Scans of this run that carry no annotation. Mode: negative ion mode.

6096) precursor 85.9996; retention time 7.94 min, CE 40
50.2041 → 3 / 75.4107 → 3 / 85.9997 → 100

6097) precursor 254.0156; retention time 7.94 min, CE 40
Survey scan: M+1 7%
61.9883 → 100

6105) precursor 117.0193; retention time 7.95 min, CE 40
99.9258 → 100

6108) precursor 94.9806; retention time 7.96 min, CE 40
77.9696 → 100 / 79.9573 → 4

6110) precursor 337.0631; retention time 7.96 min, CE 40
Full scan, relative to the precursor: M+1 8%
71.0250 → 5 / 97.0045 → 51 / 100.9339 → 7 / 106.9862 → 10 / 114.0308 → 31 / 115.9208 → 15 / 140.0104 → 5 / 157.0367 → 100
222.0247 → 33 / 250.8912 → 4 / 274.8813 → 56 / 275.8821 → 5 / 277.0319 → 7 / 318.8884 → 55

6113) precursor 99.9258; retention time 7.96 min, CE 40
55.0416 → 3 / 68.2531 → 3 / 73.5390 → 3 / 75.7183 → 3 / 99.9259 → 100

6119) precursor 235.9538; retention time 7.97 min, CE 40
61.9882 → 100 / 99.9255 → 5 / 100.9336 → 10 / 115.9207 → 16 / 116.0353 → 3 / 191.8495 → 5 / 221.1507 → 17

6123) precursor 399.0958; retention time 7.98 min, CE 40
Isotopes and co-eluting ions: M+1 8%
75.0088 → 17 / 116.9290 → 15 / 129.0195 → 5 / 178.9100 → 7 / 195.0519 → 15 / 203.0374 → 10 / 221.0480 → 12 / 280.9588 → 6
281.1791 → 6 / 393.9972 → 6 / 399.0961 → 100

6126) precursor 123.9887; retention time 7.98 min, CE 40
51.4638 → 100 / 57.9241 → 91 / 58.6764 → 97 / 69.2031 → 87

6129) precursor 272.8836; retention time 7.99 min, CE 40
116.9286 → 100 / 254.8728 → 3 / 272.8836 → 32

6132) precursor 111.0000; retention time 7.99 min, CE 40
65.9984 → 49 / 83.0137 → 9 / 85.9389 → 7 / 111.0001 → 100

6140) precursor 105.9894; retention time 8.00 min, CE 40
59.9964 → 100 / 78.9592 → 8 / 92.9652 → 4 / 102.1357 → 4 / 105.9896 → 12

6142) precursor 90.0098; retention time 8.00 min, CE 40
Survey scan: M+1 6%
53.2602 → 1 / 56.7312 → 1 / 59.8779 → 1 / 66.6222 → 1 / 90.0098 → 100

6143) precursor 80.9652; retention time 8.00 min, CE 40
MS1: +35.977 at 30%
78.9590 → 30 / 80.9653 → 100

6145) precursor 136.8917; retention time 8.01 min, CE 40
65.0012 → 1 / 93.0346 → 2 / 99.9257 → 5 / 136.8919 → 100

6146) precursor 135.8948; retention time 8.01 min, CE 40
59.0692 → 4 / 101.0984 → 4 / 109.9418 → 15 / 135.8949 → 100

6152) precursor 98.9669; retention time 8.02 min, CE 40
53.8979 → 79 / 57.0344 → 100 / 60.9924 → 81

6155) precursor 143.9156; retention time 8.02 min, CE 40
72.9889 → 26 / 99.9259 → 100

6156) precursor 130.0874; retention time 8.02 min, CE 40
56.0410 → 40 / 77.7556 → 45 / 85.8185 → 40 / 130.0877 → 100

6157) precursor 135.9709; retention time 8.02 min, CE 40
80.9654 → 18 / 96.9008 → 15 / 100.9256 → 26 / 109.9423 → 74 / 135.9711 → 100

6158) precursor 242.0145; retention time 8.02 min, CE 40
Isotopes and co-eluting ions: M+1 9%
61.9883 → 100 / 85.0294 → 24 / 97.0043 → 55 / 114.0312 → 32 / 126.9763 → 39 / 157.0368 → 93 / 198.1135 → 15

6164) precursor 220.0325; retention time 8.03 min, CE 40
61.9883 → 100 / 148.0527 → 16 / 184.8764 → 3 / 205.1235 → 55

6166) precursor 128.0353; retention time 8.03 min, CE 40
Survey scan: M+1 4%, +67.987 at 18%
60.2008 → 18 / 71.6269 → 14 / 128.0350 → 100

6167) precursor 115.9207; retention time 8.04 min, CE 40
99.9259 → 41 / 103.9720 → 3 / 110.9214 → 3 / 115.9208 → 100

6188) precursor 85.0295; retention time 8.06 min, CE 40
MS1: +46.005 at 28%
59.1951 → 33 / 59.6444 → 27 / 61.0701 → 27 / 70.2326 → 36 / 74.3025 → 28 / 85.0296 → 100

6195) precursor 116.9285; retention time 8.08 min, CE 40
100.9259 → 100

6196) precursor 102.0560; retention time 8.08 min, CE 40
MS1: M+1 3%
54.1652 → 4 / 54.6511 → 4 / 56.2131 → 4 / 73.0294 → 22 / 73.8880 → 5 / 102.0561 → 100

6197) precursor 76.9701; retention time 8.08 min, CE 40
59.9672 → 2 / 59.9850 → 1 / 76.9701 → 100

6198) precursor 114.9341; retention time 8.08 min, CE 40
71.0501 → 2 / 97.9313 → 30 / 114.9341 → 100

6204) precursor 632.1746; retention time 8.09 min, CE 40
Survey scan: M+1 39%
146.0132 → 77 / 207.0696 → 74 / 315.9274 → 69 / 570.1821 → 82 / 602.1661 → 100

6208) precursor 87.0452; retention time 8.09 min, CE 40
78.9590 → 51 / 87.0451 → 100

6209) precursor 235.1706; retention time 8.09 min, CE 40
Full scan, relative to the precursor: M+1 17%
61.9882 → 32 / 156.8947 → 4 / 178.1007 → 4 / 190.8492 → 18 / 205.1238 → 11 / 208.8594 → 3 / 216.8625 → 3 / 216.9131 → 6
220.1471 → 100 / 235.1711 → 9

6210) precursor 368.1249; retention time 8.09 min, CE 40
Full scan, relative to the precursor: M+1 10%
97.0042 → 41 / 114.0311 → 34 / 116.9288 → 12 / 117.8383 → 12 / 157.0367 → 100 / 159.8944 → 18 / 166.0550 → 22 / 293.2600 → 12
304.2568 → 13 / 368.1245 → 21

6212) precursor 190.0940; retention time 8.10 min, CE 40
73.0585 → 9 / 75.0128 → 12 / 87.0087 → 17 / 99.0547 → 17 / 99.9256 → 25 / 127.0773 → 43 / 172.0705 → 61 / 190.0941 → 100

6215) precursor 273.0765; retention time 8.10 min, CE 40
116.9286 → 100 / 117.9288 → 5

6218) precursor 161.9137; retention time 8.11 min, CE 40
115.9207 → 100 / 161.9138 → 17

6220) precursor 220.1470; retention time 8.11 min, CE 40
55.0364 → 1 / 55.0387 → 1 / 55.0443 → 1 / 55.9852 → 1 / 61.9883 → 17 / 75.9853 → 1 / 77.0059 → 1 / 115.9203 → 1
148.0530 → 7 / 205.1236 → 28 / 220.1477 → 100

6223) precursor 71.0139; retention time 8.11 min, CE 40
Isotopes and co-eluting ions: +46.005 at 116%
67.5191 → 11 / 71.0140 → 100

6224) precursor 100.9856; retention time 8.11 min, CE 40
55.0185 → 62 / 73.0294 → 100 / 74.0892 → 54

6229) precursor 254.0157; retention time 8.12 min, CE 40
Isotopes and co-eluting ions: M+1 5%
61.9883 → 100

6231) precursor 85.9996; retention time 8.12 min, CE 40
57.7842 → 3 / 77.2446 → 3 / 83.3136 → 3 / 85.9996 → 100

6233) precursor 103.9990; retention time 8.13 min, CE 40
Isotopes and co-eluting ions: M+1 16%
60.0089 → 100 / 70.5065 → 84 / 96.9346 → 80 / 97.9079 → 91

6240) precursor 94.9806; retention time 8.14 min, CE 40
77.9696 → 100

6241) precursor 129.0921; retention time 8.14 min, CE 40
89.4601 → 24 / 101.5197 → 24 / 126.0427 → 23 / 129.0922 → 100

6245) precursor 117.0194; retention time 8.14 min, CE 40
99.9258 → 100

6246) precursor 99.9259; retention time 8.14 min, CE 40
58.0298 → 3 / 63.1609 → 2 / 68.1462 → 3 / 79.7980 → 3 / 83.3370 → 3 / 84.1826 → 3 / 99.9258 → 100

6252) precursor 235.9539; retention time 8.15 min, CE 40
61.9882 → 100 / 191.8495 → 4 / 221.1507 → 15

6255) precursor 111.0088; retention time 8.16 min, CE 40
65.9985 → 100 / 83.0136 → 32

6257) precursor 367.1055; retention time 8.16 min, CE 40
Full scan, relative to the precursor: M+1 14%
71.0138 → 8 / 85.0102 → 28 / 113.0245 → 12 / 127.0202 → 9 / 157.0316 → 22 / 170.8873 → 8 / 187.0423 → 21 / 247.0620 → 11
307.0844 → 9 / 367.1063 → 100

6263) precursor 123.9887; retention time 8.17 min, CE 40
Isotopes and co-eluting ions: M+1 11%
65.4458 → 78 / 68.1580 → 100 / 71.5975 → 88

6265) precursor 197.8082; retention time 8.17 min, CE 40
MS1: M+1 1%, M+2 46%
63.6485 → 69 / 101.5034 → 67 / 106.4725 → 69 / 118.5259 → 76 / 179.8936 → 100

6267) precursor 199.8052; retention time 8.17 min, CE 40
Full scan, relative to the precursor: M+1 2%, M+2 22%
99.9258 → 100 / 183.9331 → 64

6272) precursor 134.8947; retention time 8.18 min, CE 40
66.0996 → 3 / 99.9258 → 7 / 102.0835 → 2 / 134.8948 → 100

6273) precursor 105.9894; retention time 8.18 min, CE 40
55.1702 → 4 / 59.9964 → 100 / 66.8623 → 4 / 78.9588 → 5 / 80.3051 → 3 / 89.8026 → 3 / 105.9894 → 10

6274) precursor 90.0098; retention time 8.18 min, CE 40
56.9995 → 1 / 72.2866 → 1 / 90.0098 → 100

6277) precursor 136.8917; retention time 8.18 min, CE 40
65.0013 → 1 / 99.9261 → 3 / 136.8918 → 100

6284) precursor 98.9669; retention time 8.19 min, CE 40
53.9553 → 77 / 60.0129 → 96 / 60.9927 → 100

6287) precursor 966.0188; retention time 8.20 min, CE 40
424.2208 → 62 / 663.3470 → 70 / 939.7781 → 57 / 943.2402 → 51 / 946.6751 → 50 / 948.0338 → 77 / 950.0233 → 58 / 950.2267 → 65
951.4564 → 61 / 951.6685 → 56 / 953.3470 → 100 / 953.7855 → 52 / 956.7803 → 58 / 957.1221 → 57

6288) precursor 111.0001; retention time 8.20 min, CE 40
64.0172 → 8 / 65.9985 → 57 / 83.0141 → 7 / 111.0001 → 100

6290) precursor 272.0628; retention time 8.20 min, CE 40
61.9883 → 19 / 116.9286 → 100 / 254.8729 → 3

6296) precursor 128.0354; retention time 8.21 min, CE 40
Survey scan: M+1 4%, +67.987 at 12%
63.6343 → 17 / 68.0554 → 19 / 87.1770 → 17 / 128.0353 → 100

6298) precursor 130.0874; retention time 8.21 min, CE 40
50.6342 → 32 / 62.5243 → 28 / 74.0249 → 31 / 80.8266 → 28 / 98.4640 → 29 / 130.0872 → 100

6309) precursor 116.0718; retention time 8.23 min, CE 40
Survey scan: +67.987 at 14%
99.9259 → 100 / 116.0718 → 20

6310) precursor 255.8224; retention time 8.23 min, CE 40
61.9884 → 90 / 64.0061 → 75 / 99.9257 → 82 / 237.8688 → 100

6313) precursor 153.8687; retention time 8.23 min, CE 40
61.9884 → 20 / 66.0098 → 10 / 66.0349 → 10 / 85.0045 → 69 / 127.0261 → 100

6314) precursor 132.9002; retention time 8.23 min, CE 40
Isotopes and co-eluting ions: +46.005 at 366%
65.4549 → 21 / 73.5107 → 24 / 88.8808 → 21 / 89.9308 → 22 / 91.6596 → 23 / 104.4926 → 24 / 117.7257 → 22 / 132.9004 → 100

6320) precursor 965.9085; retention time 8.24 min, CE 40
424.2209 → 49 / 663.3524 → 45 / 942.9022 → 46 / 944.7769 → 42 / 945.2259 → 52 / 945.4576 → 43 / 949.7938 → 70 / 950.1489 → 62
951.4449 → 100 / 953.2377 → 38 / 953.4279 → 62 / 954.7734 → 60 / 956.7856 → 52 / 958.1307 → 45

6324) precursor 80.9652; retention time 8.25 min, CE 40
78.9591 → 27 / 80.9652 → 100

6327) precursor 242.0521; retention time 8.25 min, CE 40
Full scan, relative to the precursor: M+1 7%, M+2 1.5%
61.9882 → 100

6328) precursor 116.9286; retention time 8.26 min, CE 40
100.9259 → 100

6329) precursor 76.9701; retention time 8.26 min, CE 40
59.9671 → 2 / 59.9851 → 1 / 76.9701 → 100

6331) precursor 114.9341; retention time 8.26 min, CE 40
67.0027 → 1 / 75.0367 → 1 / 97.9314 → 31 / 114.9341 → 100

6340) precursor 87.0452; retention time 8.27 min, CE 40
78.9591 → 69 / 87.0452 → 100

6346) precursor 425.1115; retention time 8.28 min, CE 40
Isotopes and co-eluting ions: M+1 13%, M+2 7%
73.9107 → 8 / 85.0104 → 18 / 113.0242 → 9 / 157.0153 → 13 / 304.2446 → 33 / 314.2408 → 9 / 425.1116 → 100

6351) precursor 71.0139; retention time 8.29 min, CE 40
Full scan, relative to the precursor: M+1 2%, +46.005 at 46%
64.1589 → 4 / 71.0138 → 100

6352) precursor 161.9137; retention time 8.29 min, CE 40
115.9208 → 100 / 161.9140 → 15

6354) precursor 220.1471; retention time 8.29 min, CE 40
55.0443 → 1 / 61.9882 → 4 / 146.8594 → 1 / 148.0527 → 5 / 205.1236 → 29 / 220.1473 → 100

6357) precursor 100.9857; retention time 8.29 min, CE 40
55.0187 → 100 / 59.0138 → 61 / 73.0293 → 75

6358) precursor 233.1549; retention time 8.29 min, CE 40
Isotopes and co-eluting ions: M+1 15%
118.8788 → 2 / 214.9144 → 10 / 233.1550 → 100

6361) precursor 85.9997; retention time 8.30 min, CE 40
53.4280 → 3 / 61.3379 → 3 / 71.4223 → 3 / 71.6129 → 4 / 85.9997 → 100

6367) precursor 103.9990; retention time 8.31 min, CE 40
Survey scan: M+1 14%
60.0090 → 100 / 66.4474 → 47 / 96.7759 → 46

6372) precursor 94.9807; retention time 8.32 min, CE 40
77.9696 → 100

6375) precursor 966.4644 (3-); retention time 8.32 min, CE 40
212.1414 → 63 / 227.1164 → 96 / 237.1370 → 100 / 255.1468 → 85 / 424.2202 → 63 / 467.1927 → 81 / 614.9537 → 62 / 663.3458 → 52
941.9942 → 40 / 944.4421 → 40 / 946.2250 → 84 / 946.4258 → 80 / 948.4390 → 68 / 953.4577 → 42

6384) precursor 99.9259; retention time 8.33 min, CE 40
50.8042 → 2 / 92.5680 → 2 / 99.9259 → 100

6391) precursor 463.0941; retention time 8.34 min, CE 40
51.8997 → 42 / 283.0290 → 69 / 338.1598 → 56 / 367.1055 → 100

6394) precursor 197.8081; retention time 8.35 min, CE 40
160.8423 → 38 / 162.8394 → 100 / 197.8083 → 40

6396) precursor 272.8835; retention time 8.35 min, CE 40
61.9882 → 5 / 116.9286 → 100 / 134.0374 → 16 / 149.0609 → 4 / 178.0273 → 11 / 193.0509 → 30 / 236.8625 → 3 / 272.8837 → 36

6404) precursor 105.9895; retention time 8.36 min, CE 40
59.9964 → 100 / 77.2727 → 3 / 78.9589 → 8 / 105.9895 → 9

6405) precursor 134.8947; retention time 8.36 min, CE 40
75.0088 → 1 / 90.9236 → 1 / 99.9259 → 7 / 107.0503 → 1 / 134.8948 → 100

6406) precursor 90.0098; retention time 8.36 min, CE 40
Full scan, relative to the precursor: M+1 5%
53.8102 → 1 / 55.0740 → 1 / 72.5896 → 1 / 90.0098 → 100

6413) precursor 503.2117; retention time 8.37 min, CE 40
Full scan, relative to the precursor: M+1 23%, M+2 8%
116.0724 → 15 / 127.0519 → 24 / 128.0349 → 16 / 129.1032 → 21 / 159.0777 → 10 / 166.0628 → 16 / 167.0466 → 10 / 184.0743 → 14
186.1252 → 19 / 226.7552 → 11 / 241.0945 → 10 / 455.1945 → 12 / 485.2015 → 27 / 503.2128 → 100

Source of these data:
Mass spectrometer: Thermo Q Exactive HF-X Orbitrap
Run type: pooled QC
Method: negative ion data-dependent MS/MS
Sample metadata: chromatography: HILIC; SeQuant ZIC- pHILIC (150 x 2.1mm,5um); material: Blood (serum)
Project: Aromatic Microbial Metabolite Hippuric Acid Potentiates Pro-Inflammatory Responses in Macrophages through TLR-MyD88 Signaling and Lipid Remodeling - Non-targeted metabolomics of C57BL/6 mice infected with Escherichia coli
